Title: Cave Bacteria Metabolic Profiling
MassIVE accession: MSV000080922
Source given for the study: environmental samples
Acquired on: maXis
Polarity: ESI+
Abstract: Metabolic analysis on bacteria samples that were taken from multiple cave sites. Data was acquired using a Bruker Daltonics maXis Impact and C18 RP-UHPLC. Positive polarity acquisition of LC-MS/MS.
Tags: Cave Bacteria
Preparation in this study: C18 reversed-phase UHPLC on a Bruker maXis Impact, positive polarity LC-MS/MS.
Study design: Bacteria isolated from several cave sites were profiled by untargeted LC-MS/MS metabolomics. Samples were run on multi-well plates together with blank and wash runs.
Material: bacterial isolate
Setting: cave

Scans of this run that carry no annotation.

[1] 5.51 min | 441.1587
133.1015:122 144.0438:153 152.1140:146 156.0842:139 167.0629:266 167.0994:115 181.1664:113 185.0690:439 186.9615:130 194.0887:122 213.0956:167 227.1032:192 245.1090:120 247.1042:125 250.0957:999 251.0951:157 277.1042:115 280.1420:238 298.1018:687 304.1191:115 305.1141:115 306.0476:115 308.1364:199 322.1349:183 324.2110:123 326.0950:227 343.8593:134 426.2767:120

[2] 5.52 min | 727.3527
116.0710:83 183.1480:379 184.1501:44 186.1218:39 211.1426:407 212.1464:51 229.1522:92 230.1622:38 261.0765:35 279.0832:31 280.1600:35 289.0688:47 289.1229:36 307.0802:117 325.1708:40 326.2045:245 327.2077:74 374.1582:999 375.1612:257 376.1581:35 391.1820:38 402.1541:377 403.1558:136 432.5207:35 499.2042:104 500.2199:45 612.2928:63 660.9843:31

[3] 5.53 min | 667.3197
98.0977:27 120.0480:24 129.1050:34 133.0676:24 155.1196:34 167.8969:27 185.0716:53 195.0545:41 213.0673:49 229.1519:28 262.1084:27 263.1349:24 264.1127:777 265.1122:231 292.0378:25 292.1062:999 292.1674:32 293.1089:183 294.1110:32 366.1213:25 395.0127:27 413.1736:25 439.1698:32 447.7035:27 463.1608:26 539.9990:28 622.0182:92 623.0252:27

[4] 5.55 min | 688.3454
116.0703:118 183.1485:713 184.1508:67 211.1430:738 212.1477:77 213.1492:35 229.1550:113 230.1574:26 250.0609:104 268.0699:303 269.0717:73 279.0893:24 326.2056:319 327.2115:35 335.1488:999 336.1521:319 363.1440:755 363.2043:26 364.1478:146 365.1528:28 419.1451:20 460.1972:141 461.1982:63 462.2091:20 545.2840:23 573.2834:44 574.2803:48 576.2283:22

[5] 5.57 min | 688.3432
116.0703:143 183.1487:632 184.1513:80 211.1438:603 212.1474:78 229.1549:63 250.0608:144 268.0706:292 269.0741:47 279.0862:20 326.2063:193 327.2086:56 335.1487:999 336.1517:180 337.1546:30 363.1432:535 364.1461:110 460.1960:172 461.2014:44 573.2812:31

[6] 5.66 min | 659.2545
86.1014:121 102.0527:121 110.0697:139 114.0974:105 136.1227:112 169.0954:174 235.1237:104 236.1154:111 256.8351:130 256.9553:280 265.1875:111 269.0410:126 300.2128:104 311.2574:479 349.0048:999 378.0945:118 385.0264:108 392.6696:112 420.6973:123 423.0353:126 444.2405:131 517.5576:105 532.1937:107 561.9459:117 571.2906:131 576.2090:105 636.3693:105 659.2477:159

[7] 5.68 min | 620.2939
125.9921:41 155.0089:45 248.9796:37 269.9354:76 274.9313:39 287.9472:50 289.9425:63 311.9448:36 325.2716:79 329.9578:60 331.9534:135 333.9468:37 349.9631:38 351.9601:92 353.9532:48 373.9645:48 393.9697:229 395.9645:59 413.9741:135 415.9699:161 455.9857:191 457.9821:68 475.9919:208 477.9875:348 478.9855:62 540.0045:999 541.0102:85 558.0141:367

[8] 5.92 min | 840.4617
103.0793:44 120.0839:36 211.1440:39 211.2028:66 216.0630:49 229.1541:135 230.1543:38 254.2468:114 285.2410:999 286.2434:178 287.2473:43 339.2875:40 365.2079:65 366.2060:46 374.1641:127 375.1620:71 402.1566:81 403.1553:63 405.2006:40 408.2512:126 409.2477:41 426.2610:400 427.2673:139 428.2666:36 437.1911:93 438.1926:51 439.2839:71 622.0485:39

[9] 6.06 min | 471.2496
120.9643:59 135.1173:30 136.9321:125 145.9967:70 149.1323:47 176.9916:51 192.9550:59 195.0033:181 210.9677:82 216.8971:33 228.9800:46 290.9281:43 293.1751:32 308.9409:40 311.1872:68 311.2566:540 312.2655:67 333.2398:42 351.2499:79 413.2042:157 429.1682:115 430.1743:34 431.2153:999 431.3057:38 432.2172:106 447.1803:440 448.1838:93 465.1824:67

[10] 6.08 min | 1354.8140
311.2574:241 312.2608:50 391.2233:24 434.2650:139 435.2674:28 452.2767:999 453.2794:260 454.2813:41 903.5432:35

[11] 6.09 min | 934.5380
155.0076:36 198.0502:23 216.0608:40 237.2215:28 280.2616:45 311.2568:999 312.2601:211 313.2626:31 391.2246:92 434.2656:193 435.2714:54 452.2757:644 453.2791:183 454.2841:21 474.2586:20

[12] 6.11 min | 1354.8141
155.0103:25 237.2207:25 311.2570:247 312.2582:65 391.2219:21 434.2643:138 435.2693:38 452.2755:999 453.2799:233 454.2834:58 474.2582:42 903.5464:39

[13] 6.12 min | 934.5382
120.0764:96 155.0101:152 159.0710:99 186.1743:119 216.0664:122 280.2661:143 294.8199:96 306.7193:116 311.2572:854 312.2614:232 313.2610:111 391.2199:201 431.2093:218 432.2191:185 434.2636:452 435.2684:130 437.1910:110 438.1795:112 452.2740:999 453.2794:232 454.2826:175 474.2567:234 475.2672:107 496.2343:173 537.2499:112 622.0328:169 728.1566:101 885.2469:93

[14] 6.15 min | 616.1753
91.0586:127 110.0718:106 110.1072:134 123.1164:124 134.8940:107 159.0584:100 169.1406:109 231.1327:104 239.9333:104 305.0642:100 311.2506:183 330.1614:106 330.9058:116 337.1045:130 386.0411:103 470.2116:110 483.2314:110 497.2575:103 514.9786:115 539.9936:130 555.1714:134 557.1592:700 557.3175:107 558.1688:344 559.1528:131 592.2532:104 614.1793:127 616.1733:999

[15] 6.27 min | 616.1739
86.0978:57 143.0216:67 194.9978:58 207.0829:69 231.9162:60 245.1340:93 266.9319:58 297.2412:57 320.1011:60 325.2640:77 325.2890:68 339.1850:64 354.1486:57 368.2145:71 373.1970:59 375.9692:60 461.1960:97 469.2383:59 477.9864:85 503.2641:61 540.0114:68 555.1685:80 557.1597:302 557.3143:65 558.1606:191 590.5979:59 614.1780:116 616.1736:999

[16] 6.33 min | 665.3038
95.0868:72 98.9849:82 121.0992:37 129.1006:57 136.0748:37 155.0108:247 173.0207:103 177.1675:45 181.1584:53 211.0403:76 229.0438:137 234.9745:85 247.0577:51 248.0712:35 265.2490:44 279.1330:32 291.0062:76 311.1808:34 339.2882:999 339.3637:49 340.2934:398 356.1081:35 365.6956:32 475.2788:80 476.2780:42 558.9955:33 609.3962:34 622.0289:141

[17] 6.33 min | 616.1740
86.1051:50 99.0945:48 113.1017:48 132.9938:66 135.1157:50 281.1800:69 299.1857:60 327.2350:66 329.2099:74 330.2121:52 339.2798:69 341.2106:52 343.2187:50 345.1974:79 405.0952:58 443.1919:68 483.6862:53 498.1456:62 501.1303:60 506.9407:50 508.6517:50 539.9927:71 550.9974:50 555.1647:60 557.1641:376 558.1675:92 614.1812:62 616.1745:999

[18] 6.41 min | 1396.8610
325.2728:235 326.2753:65 405.2375:31 448.2810:135 449.2843:41 466.2923:999 467.2946:266 468.2967:52 931.5742:48 932.5812:26

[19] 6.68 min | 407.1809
81.0735:87 84.0845:75 105.0768:79 110.0719:80 132.0817:114 136.9287:78 137.0497:104 155.0109:87 160.9846:101 168.9209:88 171.0072:74 173.0119:82 213.0403:78 218.0833:75 232.1131:87 246.9875:99 252.9762:83 256.1412:75 273.1053:89 282.1968:76 305.2868:75 306.2515:97 311.2651:79 325.0636:83 341.2438:135 349.3029:78 372.1787:75 407.1799:999

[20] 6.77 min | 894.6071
46.9178:22 86.0982:27 104.0527:24 126.0556:34 164.9379:20 167.1162:24 213.1215:27 215.8464:21 222.8528:22 226.1585:35 244.1662:140 245.1684:36 310.1825:24 323.2042:21 341.2166:999 341.2820:28 342.2231:173 343.2259:61 370.2736:73 371.2790:31 441.3122:128 442.3156:52 454.3008:45 465.2298:23 515.6064:20 526.3973:25 554.3958:35 894.6048:363

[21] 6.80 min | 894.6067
84.0809:30 86.1144:29 104.0529:34 129.1017:29 147.1090:38 195.1119:51 211.1398:30 216.0625:30 244.1636:194 288.8714:28 323.2089:50 339.2878:49 341.2170:999 342.2170:191 342.3214:30 370.2735:141 371.2820:37 372.2745:42 421.9753:28 441.3144:137 475.2143:45 525.3430:85 526.3406:35 533.2803:41 554.3931:78 830.3953:30 852.4261:38 894.6070:438

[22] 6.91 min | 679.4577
90.9677:30 95.0855:34 110.0717:32 130.0692:36 133.0857:31 177.1095:29 181.0917:33 185.1722:28 217.9513:34 233.1835:31 277.9854:32 309.1856:32 322.1139:31 327.1924:33 328.2180:34 337.0344:31 365.1366:49 381.0044:31 406.2326:40 407.2548:29 474.2145:35 516.8033:35 563.1016:30 598.1340:32 611.8675:29 659.5100:31 677.1457:30 679.4598:999

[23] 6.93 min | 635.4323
124.0734:21 167.9842:21 172.0642:21 177.1095:20 185.0911:20 189.0522:21 196.0523:21 230.1127:22 266.2441:21 280.1371:21 293.2079:19 314.1757:20 335.1722:20 338.1081:21 363.3127:24 364.2833:24 365.1309:53 366.1376:56 386.2525:22 417.0973:22 437.1514:20 464.4200:20 479.7209:28 491.6624:21 495.4469:29 608.9994:22 615.4787:20 635.4309:999

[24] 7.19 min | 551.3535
91.0549:26 98.0841:23 120.0831:22 129.1007:22 130.0488:20 156.0799:22 157.0793:23 181.0765:22 184.1027:23 186.0868:29 201.0547:20 208.0451:21 215.0879:28 216.9899:21 229.1575:35 244.9942:21 247.2395:22 273.1317:23 277.2072:20 338.2471:23 343.2151:26 365.2704:20 385.1808:27 398.1762:22 415.6656:24 465.2504:27 492.8533:22 551.3533:999

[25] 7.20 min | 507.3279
110.0741:21 111.0396:19 112.0494:22 120.0852:21 129.1030:19 142.0600:36 149.0944:18 155.0060:22 155.0670:38 159.1163:20 175.1232:21 191.1076:20 201.1026:22 211.1408:25 227.1224:23 230.1134:20 231.1089:20 243.1217:34 283.8389:21 287.1401:19 327.2249:37 368.3198:19 389.1685:19 411.6512:23 421.2129:38 467.7201:19 485.2224:21 507.3280:999

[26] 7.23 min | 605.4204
86.0978:41 187.1113:36 211.1415:32 227.1103:30 245.1217:32 247.1988:29 262.1184:30 269.2332:37 291.2168:30 301.1392:104 302.1317:44 313.2093:32 325.2140:84 327.2275:259 328.2300:147 329.2419:32 333.9506:28 345.2729:28 370.9604:32 417.2354:29 441.2672:29 466.3496:35 469.1479:33 533.7086:38 544.3227:32 563.2290:32 594.2125:34 605.4224:999

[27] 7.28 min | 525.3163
83.0489:112 85.0644:160 95.0845:155 98.9852:191 99.9910:124 109.1002:244 121.0652:114 149.1347:110 151.1523:112 155.0070:270 173.0249:102 173.1297:104 200.0385:142 228.0069:104 293.0514:105 300.0721:104 301.1400:152 313.2102:124 315.1843:139 323.9216:117 326.1614:104 335.0085:107 353.3037:999 354.3078:236 355.1547:112 456.1003:119 472.2318:104 485.1654:104

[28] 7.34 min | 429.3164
84.0463:89 85.0479:79 109.1106:88 119.0831:69 129.0984:73 130.0819:65 148.0211:72 166.9917:72 190.1333:80 198.1621:68 203.1769:74 230.8914:76 233.1258:69 249.1807:68 261.0736:69 274.1049:65 275.1722:72 281.7530:74 311.3008:217 315.1701:68 324.3376:74 324.8882:91 325.3303:125 336.1847:85 352.2143:76 373.2380:78 403.1496:67 429.3153:999

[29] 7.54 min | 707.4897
87.1116:25 99.0768:24 164.9227:25 207.1373:30 216.0598:29 223.0458:27 234.1041:24 247.2030:31 249.9096:24 252.1298:24 280.9129:24 302.2418:24 311.1286:27 326.2763:24 327.2345:52 341.9642:24 343.2204:33 344.0958:26 356.0335:27 409.3073:31 423.9331:26 453.2563:32 454.2895:26 473.1394:26 509.9667:25 555.2709:25 622.0241:40 707.4897:999

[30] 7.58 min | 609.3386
83.0851:22 123.1144:17 144.0815:22 151.1070:17 182.0318:19 187.0325:19 199.1455:17 214.0456:21 218.0805:19 233.1137:25 249.1842:18 281.2064:18 283.2732:18 287.2414:18 293.2216:19 304.1524:17 307.2281:18 309.0320:17 313.2126:27 321.2391:25 327.2273:148 328.2322:108 329.2317:27 337.2206:17 438.3244:19 467.3771:31 607.6848:19 609.3380:999

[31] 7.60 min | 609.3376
109.1032:52 121.1200:29 133.0857:23 147.0409:25 162.9097:25 176.0398:24 183.1546:29 207.0458:24 273.2322:24 276.2153:24 281.2062:25 287.2357:23 289.2089:22 305.2446:28 309.1937:39 313.1817:33 319.2947:27 321.2433:30 327.2274:129 327.3112:24 328.2290:73 329.2365:39 349.2239:40 371.2018:30 374.2027:28 381.1909:23 457.3748:25 609.3378:999

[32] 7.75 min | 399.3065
94.0706:29 98.9620:24 109.0316:25 113.1102:26 113.9659:24 115.9641:66 116.9625:25 117.9624:30 132.1037:26 155.0183:24 159.9824:28 173.0015:24 177.0935:24 185.9520:26 212.9156:24 233.1328:31 233.9641:33 245.9408:27 254.1566:24 285.2805:28 289.9494:25 296.3031:28 319.2341:23 331.9506:23 341.2328:24 342.1882:27 397.1577:25 399.3055:999

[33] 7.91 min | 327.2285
82.0645:81 83.0343:87 83.0868:76 95.0719:105 97.0415:67 105.0707:64 106.8714:88 109.0648:104 121.1014:144 135.1250:69 137.1324:76 139.0441:67 142.0818:67 149.1355:85 150.0521:73 160.0804:67 183.1275:81 185.1261:67 194.1144:69 199.1089:110 205.1955:69 207.1800:67 211.1125:70 276.8926:66 282.1801:63 303.1857:63 325.2162:118 327.2285:999

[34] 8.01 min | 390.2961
51.9273:67 130.0509:80 145.0063:72 149.0214:58 154.0826:59 162.9030:59 169.0012:73 171.1241:57 180.1459:72 185.8815:61 217.8895:57 219.1001:59 223.0664:78 231.2054:62 233.1074:63 246.0748:64 259.2363:94 269.1091:57 273.1676:58 277.2141:87 278.1112:57 304.0793:71 309.1330:57 347.1812:58 368.7315:60 388.2707:72 388.3765:61 390.2971:999

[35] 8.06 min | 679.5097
305.2449:109 306.2463:29 349.2679:71 351.2498:999 352.2524:251 353.2579:47 677.4747:29

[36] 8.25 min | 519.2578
126.0585:77 175.0152:61 177.0565:73 191.1020:58 195.1377:66 197.0778:57 211.1385:70 245.1247:61 251.0509:115 259.1372:70 264.1723:62 273.2169:57 299.2254:60 305.2401:59 307.1075:150 308.1053:58 327.2257:65 337.1729:58 351.2411:81 357.0880:68 363.1712:211 364.1708:115 405.8559:62 419.1294:57 474.3288:59 508.2172:58 517.3917:90 519.2575:999

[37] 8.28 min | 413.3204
100.1123:85 104.0494:65 119.0867:69 120.0917:69 133.0294:67 133.0631:64 150.0535:69 151.1083:76 152.0260:74 174.0384:64 183.0765:77 185.0154:70 197.0416:67 242.9264:65 251.1018:73 261.2021:77 274.1543:67 301.1362:117 307.1374:64 318.0810:80 322.1602:77 325.1426:68 327.6528:64 352.2703:73 379.1869:74 410.4688:99 411.1635:71 413.3210:999

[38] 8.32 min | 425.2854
107.0852:81 109.1022:109 110.0739:112 128.0458:104 135.0765:72 137.1334:76 144.1027:91 148.0209:82 166.8888:75 167.0018:75 167.1149:125 180.9872:82 183.0817:76 185.8923:90 188.1212:91 191.1019:88 203.9113:73 236.0544:81 271.1803:90 279.1663:90 279.9506:81 290.0305:88 303.0956:101 326.0642:98 365.1561:79 394.2588:78 408.1857:81 425.2854:999

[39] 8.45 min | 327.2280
72.0809:96 91.0548:79 95.0860:103 97.0689:86 101.0711:106 105.8729:92 109.1022:83 114.0911:96 116.9861:116 119.0901:92 124.0888:80 125.1028:100 145.9940:87 147.0720:89 149.0650:118 149.1336:97 161.1333:79 164.1194:96 164.1499:93 181.1557:83 185.0963:80 209.1214:83 245.1340:83 247.2423:100 285.3475:83 325.2125:166 325.2407:135 327.2287:999

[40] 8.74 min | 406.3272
97.0669:149 110.1093:124 124.0755:124 130.0214:147 137.0612:102 147.1226:137 155.0231:104 182.9714:100 197.0860:115 205.1363:149 206.1853:152 214.1557:134 239.0412:100 263.0400:106 265.2231:117 268.0990:137 301.1330:102 319.1095:165 343.2992:104 358.3094:104 360.3215:999 360.3969:111 361.3239:182 362.3299:106 386.3262:106 390.2744:110 404.3216:106 406.3265:652

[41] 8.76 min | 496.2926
102.0526:76 133.0969:84 149.1111:79 155.0082:84 180.8882:86 184.8918:91 197.0776:77 197.1335:76 207.1268:73 211.1391:122 213.1214:73 229.1786:83 237.9300:103 239.0259:76 267.9265:90 284.8205:91 289.1779:82 295.1337:75 299.2595:87 301.2158:79 302.9847:102 310.0701:84 364.1765:77 365.3306:92 366.3077:105 409.2946:80 494.5549:103 496.2907:999

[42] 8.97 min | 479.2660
112.0787:100 136.0855:131 153.0027:98 153.0298:94 155.0033:158 175.0203:91 179.9030:86 184.8911:86 187.1490:92 189.0574:91 191.0001:81 213.0662:108 242.8455:88 255.1081:105 263.0328:95 265.0968:81 277.1537:94 308.9825:98 323.9067:100 335.2008:97 376.8327:91 389.2697:91 393.7534:91 399.7239:86 436.0916:86 439.8438:84 463.3062:88 479.2673:999

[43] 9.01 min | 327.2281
89.0609:118 95.0873:78 97.0982:78 120.0850:79 121.0254:69 149.1329:72 167.0608:97 171.0667:89 182.1122:82 190.0425:76 198.8703:69 209.1356:73 210.0767:96 213.1213:85 220.1249:101 220.8717:71 221.1317:108 227.1399:98 247.2483:83 262.2177:100 271.2095:83 273.2265:78 281.1922:72 285.1761:69 311.1560:100 312.0437:79 325.1671:69 327.2260:999

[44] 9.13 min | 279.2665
91.0559:70 93.0361:110 95.0859:64 97.0414:85 105.0665:120 107.0858:86 117.0677:71 121.0278:259 122.0402:64 135.1147:72 137.0650:65 143.0072:74 149.0229:999 149.0989:68 150.0245:175 155.1468:65 162.0606:90 171.1136:65 179.0840:67 180.1030:78 194.0699:75 195.0882:67 204.0900:64 238.2520:64 247.1202:82 261.1823:75 263.1714:85 277.2477:68

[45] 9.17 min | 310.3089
88.0788:91 100.0823:96 107.0851:62 142.1319:79 149.0214:70 149.0674:76 154.1112:59 156.1370:183 165.8734:74 167.1482:64 184.1266:81 191.0138:89 191.0358:70 196.8628:80 199.1536:62 218.8734:71 219.8655:73 224.0261:76 238.1416:86 243.1895:80 254.8669:60 256.2569:138 263.2488:69 267.1266:65 271.1768:74 271.8909:76 277.1273:81 310.3091:999

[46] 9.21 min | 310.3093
85.0331:178 91.0566:109 100.0723:129 101.0970:122 102.0928:163 113.0614:116 114.0082:109 130.1256:122 133.1038:135 138.1454:122 139.1143:142 142.1219:99 153.0863:105 156.1363:112 158.1621:122 169.1018:112 193.1212:120 195.0541:105 200.1956:133 201.1783:118 204.7777:111 220.9249:107 221.1376:112 247.0671:99 256.2586:120 271.1637:111 277.9584:101 310.3089:999

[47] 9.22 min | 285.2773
92.0576:312 93.0703:479 95.0857:475 107.0848:490 109.1011:342 119.0836:638 121.0671:460 125.0975:452 129.0676:536 131.0814:725 133.1027:338 134.1054:460 135.0865:566 145.1002:999 149.1036:372 155.0818:365 156.0898:369 157.1003:369 159.1182:790 171.1204:445 177.1266:304 177.1645:494 185.1300:414 189.1638:376 201.1243:517 231.1700:441 245.1890:407 269.2246:896

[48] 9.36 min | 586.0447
97.0687:100 136.1178:85 145.9986:75 161.0573:77 175.0779:87 211.1466:77 215.8779:86 254.9236:73 303.9781:87 318.2112:77 319.2155:70 322.2342:79 330.0236:82 333.0058:78 371.1699:73 393.9702:116 399.2505:79 401.2707:74 413.9789:130 433.9849:86 455.9825:118 475.9926:90 476.9923:108 493.9995:90 558.0161:999 558.0961:73 559.0150:182 586.0446:303

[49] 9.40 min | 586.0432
124.0177:110 127.0376:98 133.0875:153 180.0681:110 199.2318:110 208.1046:100 221.1315:102 255.1141:103 274.1798:105 280.1296:114 289.9419:103 307.1121:107 316.0979:107 321.2359:130 361.1363:100 382.1293:139 392.9878:132 393.9644:148 394.9518:105 431.3140:100 455.9818:100 457.0289:103 475.9925:118 558.0140:999 558.0674:139 559.0258:187 583.1857:102 586.0489:399

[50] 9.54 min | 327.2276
87.1002:104 88.0768:80 96.0822:79 97.0648:99 98.9835:80 109.0874:77 109.1040:173 130.1255:92 130.1617:91 145.1065:81 149.0939:88 163.1533:101 181.1553:91 197.0941:91 201.1556:89 209.0836:99 209.1208:113 249.2242:79 250.0973:84 256.2574:163 265.1470:115 284.2962:83 285.1307:104 314.1009:123 324.3254:135 325.2094:220 325.3279:218 327.2278:999

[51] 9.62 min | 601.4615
116.0761:20 181.1179:17 247.1605:20 248.1522:20 253.0609:18 273.2623:20 282.0759:17 284.8133:19 286.1467:18 301.1378:32 317.2086:28 321.2502:17 324.2283:17 327.2415:17 331.1549:19 350.0269:25 351.1881:18 370.1673:18 371.9554:22 391.1352:19 391.9721:17 413.2597:23 414.2754:17 447.2403:19 510.2120:17 558.0188:42 583.2722:21 601.4609:999
